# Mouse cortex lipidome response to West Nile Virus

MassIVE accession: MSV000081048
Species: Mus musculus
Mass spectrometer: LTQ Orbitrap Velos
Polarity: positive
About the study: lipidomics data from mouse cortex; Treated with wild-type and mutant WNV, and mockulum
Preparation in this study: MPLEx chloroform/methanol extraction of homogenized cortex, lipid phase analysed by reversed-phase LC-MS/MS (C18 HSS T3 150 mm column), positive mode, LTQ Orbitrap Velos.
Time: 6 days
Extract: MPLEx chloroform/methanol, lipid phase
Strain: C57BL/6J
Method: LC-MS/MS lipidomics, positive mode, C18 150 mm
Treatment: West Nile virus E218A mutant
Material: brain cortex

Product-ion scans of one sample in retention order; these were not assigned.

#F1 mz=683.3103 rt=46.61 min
{"peak_list": [[544.563, 100], [570.301, 95], [650.792, 81], [373.371, 65], [424.013, 61], [569.443, 58], [265.220, 48], [627.263, 48], [171.039, 40], [625.488, 38]]}

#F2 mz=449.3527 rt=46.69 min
{"peak_list": [[290.089, 100], [291.078, 87], [141.043, 57], [142.129, 39], [431.401, 31], [289.140, 21], [309.205, 12], [308.229, 9], [99.090, 9], [143.119, 9]]}

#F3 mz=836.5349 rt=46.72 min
{"peak_list": [[651.558, 100], [749.434, 17], [738.631, 10], [650.664, 10], [649.545, 8], [818.625, 3], [777.533, 3], [653.655, 2], [183.975, 2], [793.548, 1]]}

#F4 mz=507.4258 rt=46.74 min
{"peak_list": [[462.395, 100], [489.542, 24], [461.415, 14], [490.407, 7], [224.998, 7], [435.485, 6], [377.042, 3], [447.837, 3], [477.320, 3], [335.263, 3]]}

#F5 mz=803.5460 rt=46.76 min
{"peak_list": [[184.073, 100], [386.275, 20], [385.272, 17], [185.077, 13], [803.542, 6], [321.297, 4], [418.269, 4], [320.293, 4], [93.070, 4], [91.054, 3]]}

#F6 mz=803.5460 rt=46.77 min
{"peak_list": [[785.584, 100], [419.243, 57], [385.314, 48], [386.298, 39], [418.332, 37], [184.027, 32], [760.517, 11], [742.679, 11], [563.539, 9], [705.544, 8]]}

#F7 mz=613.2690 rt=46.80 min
{"peak_list": [[596.151, 100], [239.180, 34], [339.966, 18], [594.625, 4], [596.833, 2], [327.393, 1], [221.126, 1]]}

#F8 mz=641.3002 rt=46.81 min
{"peak_list": [[539.393, 100], [341.312, 76], [310.093, 37], [217.017, 34], [361.137, 32], [349.128, 21], [301.361, 17], [550.025, 14]]}

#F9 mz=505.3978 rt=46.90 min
{"peak_list": [[487.454, 100], [460.425, 75], [473.320, 44], [469.418, 20], [442.524, 19], [225.014, 16], [445.402, 15], [302.368, 14], [393.195, 12], [255.197, 11]]}

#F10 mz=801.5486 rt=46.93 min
{"peak_list": [[742.499, 100], [783.620, 72], [219.054, 60], [703.490, 31], [773.104, 27], [496.188, 23], [344.180, 21], [758.605, 20], [791.955, 19], [406.431, 18]]}

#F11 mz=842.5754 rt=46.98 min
{"peak_list": [[198.974, 100], [184.073, 31], [339.288, 20], [625.515, 14], [216.983, 6], [199.977, 6], [704.540, 5], [538.251, 5], [252.066, 5], [121.099, 5]]}

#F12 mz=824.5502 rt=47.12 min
{"peak_list": [[606.414, 100], [714.431, 82], [765.525, 73], [554.203, 61], [792.602, 56], [806.429, 53], [186.988, 47], [767.625, 41], [544.578, 40], [685.332, 39]]}
